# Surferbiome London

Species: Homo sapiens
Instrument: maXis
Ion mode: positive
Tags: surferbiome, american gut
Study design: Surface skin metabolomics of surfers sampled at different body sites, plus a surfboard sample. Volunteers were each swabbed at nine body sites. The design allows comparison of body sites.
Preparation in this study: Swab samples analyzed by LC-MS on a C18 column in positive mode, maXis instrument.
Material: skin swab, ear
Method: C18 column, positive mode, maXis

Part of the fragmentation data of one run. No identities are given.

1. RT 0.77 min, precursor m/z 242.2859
[242.2851:999]
[178.9583:128]
[212.9906:126]
[162.1411:118]
[105.0352:112]
[226.9998:105]
[218.0273:103]
[114.9567:100]
[223.1140:96]
[229.8841:93]

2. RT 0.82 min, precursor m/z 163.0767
[163.0794:999]
[105.0348:767]
[140.0638:195]
[141.0347:182]
[109.0677:166]
[128.0838:166]
[144.0750:161]
[99.0823:153]
[120.0801:153]
[139.9852:150]

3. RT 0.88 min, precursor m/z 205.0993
[188.0728:999]
[146.0616:285]
[205.0991:275]
[189.0749:121]
[159.0921:67]
[144.0813:67]
[118.0666:31]
[170.0607:21]
[132.0830:21]

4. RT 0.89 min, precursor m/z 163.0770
[163.0773:999]
[105.0338:404]
[127.0800:158]
[87.0441:131]
[125.9844:129]
[97.9915:124]
[129.0529:122]
[147.0628:117]
[145.0835:112]
[121.0688:105]

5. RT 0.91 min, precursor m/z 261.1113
[261.1119:999]
[132.0997:229]
[197.1254:229]
[130.0893:170]
[195.0472:170]
[152.0417:156]
[243.1604:152]
[243.1362:145]
[191.1386:143]
[116.0882:141]

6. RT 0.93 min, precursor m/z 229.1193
[149.0613:999]
[229.1197:506]
[183.1143:456]
[211.1003:394]
[150.0646:191]
[184.1162:190]
[116.0734:183]
[118.0867:128]
[84.0461:120]
[105.0335:115]

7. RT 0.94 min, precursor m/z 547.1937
[337.1063:999]
[205.0977:425]
[188.0724:293]
[338.1114:155]
[233.0792:149]
[339.1129:78]
[189.0741:61]
[149.0616:42]
[206.1041:42]
[335.9693:40]

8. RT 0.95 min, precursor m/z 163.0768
[163.0775:999]
[105.0341:518]
[108.9597:140]
[145.0947:131]
[130.0553:121]
[79.0078:119]
[117.0626:117]
[154.8984:105]
[139.0539:95]
[115.0390:78]

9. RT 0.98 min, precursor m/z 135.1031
[135.1029:999]
[89.0614:467]
[76.0309:325]
[116.0904:311]
[130.9978:264]
[116.0412:231]
[88.0467:184]
[117.0885:170]
[116.9702:160]
[119.8928:127]

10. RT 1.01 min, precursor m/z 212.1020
[149.0618:999]
[105.0348:479]
[150.0657:114]
[106.0369:56]
[95.0873:35]
[125.0579:33]
[165.0563:33]
[151.0402:31]
[198.0739:26]
[176.0714:25]

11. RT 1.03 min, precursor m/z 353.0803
[183.1002:999]
[353.0811:818]
[114.0518:726]
[130.0530:652]
[121.1060:595]
[189.0748:586]
[293.1917:570]
[190.0738:561]
[147.1042:553]
[193.0602:553]

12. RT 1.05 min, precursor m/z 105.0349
[105.0368:999]
[86.9588:215]

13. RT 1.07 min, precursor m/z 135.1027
[135.1030:999]
[89.0604:954]
[118.0724:402]
[109.0614:281]
[116.0325:281]
[107.9598:276]
[117.0947:266]
[113.0351:246]
[89.0755:236]
[82.8995:95]

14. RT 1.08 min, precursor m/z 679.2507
[365.1352:999]
[337.1050:610]
[338.1122:247]
[366.1431:151]
[188.0736:103]
[364.8464:85]
[387.9526:81]
[330.3708:77]
[549.1699:71]
[317.0666:69]

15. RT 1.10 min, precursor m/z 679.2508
[365.1373:999]
[337.1052:540]
[366.1406:254]
[367.1388:151]
[338.1093:96]
[205.1032:61]
[323.0447:61]
[364.0951:60]
[493.2558:55]
[165.0829:53]

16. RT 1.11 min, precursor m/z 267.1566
[249.1497:999]
[185.1358:914]
[159.9011:757]
[131.0843:746]
[120.0828:736]
[257.0954:725]
[239.1572:694]
[250.1479:673]
[195.0528:662]
[130.0712:652]

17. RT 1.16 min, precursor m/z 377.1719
[205.0985:999]
[188.0717:964]
[149.0620:520]
[206.0999:429]
[189.0744:409]
[199.0584:309]
[360.1086:259]
[200.1104:226]
[233.0782:212]
[264.0829:212]

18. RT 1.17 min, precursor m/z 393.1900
[233.0802:999]
[205.0995:510]
[188.0735:360]
[206.1033:321]
[189.0747:260]
[234.0798:177]
[143.1056:174]
[181.0841:172]
[235.1036:153]
[205.1272:136]

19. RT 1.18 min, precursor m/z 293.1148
[136.0790:999]
[182.0789:728]
[229.0471:674]
[218.0862:604]
[277.1227:573]
[217.0717:565]
[233.1023:542]
[275.1393:534]
[84.0452:519]
[85.1041:503]

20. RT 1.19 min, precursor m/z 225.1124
[225.1118:999]
[99.0471:658]
[159.9663:420]
[105.0365:350]
[184.1057:327]
[209.1530:318]
[120.0799:313]
[153.0630:299]
[205.0756:299]
[109.1049:294]

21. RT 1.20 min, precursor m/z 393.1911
[233.0782:999]
[188.0724:336]
[205.0997:269]
[183.0990:169]
[185.0806:87]
[233.1098:86]
[189.0778:83]
[376.1179:81]
[249.0850:78]
[262.1848:78]

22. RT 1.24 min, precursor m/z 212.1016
[149.0618:999]
[105.0344:322]
[150.0650:184]
[106.0392:47]
[212.1006:32]
[151.0701:25]
[200.0821:23]
[89.0605:22]
[149.0224:22]
[105.1029:21]

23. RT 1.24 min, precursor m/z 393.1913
[233.0796:999]
[188.0700:258]
[234.0839:237]
[205.0974:230]
[105.1324:119]
[125.0958:114]
[210.0916:114]
[339.1835:111]
[132.0899:109]
[176.1057:108]

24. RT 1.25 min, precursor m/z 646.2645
[149.0616:999]
[315.1241:612]
[337.1052:582]
[315.1690:232]
[316.1303:228]
[332.1509:157]
[438.0017:155]
[410.0921:145]
[160.9964:140]
[197.0122:136]

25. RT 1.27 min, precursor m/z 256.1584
[163.0788:999]
[239.1256:567]
[105.0347:454]
[164.0790:454]
[117.0905:398]
[123.0447:338]
[239.1539:312]
[111.0417:282]
[139.1077:278]
[81.0671:267]

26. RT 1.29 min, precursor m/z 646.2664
[149.0599:999]
[315.1235:672]
[337.1060:292]
[332.1537:171]
[150.0846:168]
[150.0636:158]
[451.0099:123]
[149.0867:113]
[365.0322:109]
[287.0596:107]

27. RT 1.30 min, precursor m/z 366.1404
[366.1403:999]
[188.0710:521]
[181.9971:425]
[233.0818:420]
[328.1738:409]
[309.6697:393]
[205.0883:372]
[282.0849:361]
[211.1058:329]
[229.0466:324]

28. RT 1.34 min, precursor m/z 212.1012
[149.0616:999]
[105.0350:321]
[150.0638:150]
[106.0371:49]
[195.1199:32]
[126.0469:31]
[151.0644:28]
[123.0431:28]
[195.0666:21]
[114.1495:21]

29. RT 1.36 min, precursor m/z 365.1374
[365.1383:999]
[188.0719:167]
[205.0992:98]
[243.0237:93]
[127.0421:87]
[126.0559:86]
[275.1754:86]
[271.1180:80]
[144.0774:79]
[301.2246:77]

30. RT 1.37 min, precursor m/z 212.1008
[149.0616:999]
[105.0350:391]
[150.0652:135]
[106.0360:47]
[195.1046:37]
[177.0937:36]
[160.0319:30]
[107.0900:28]
[137.0919:28]
[121.1126:27]
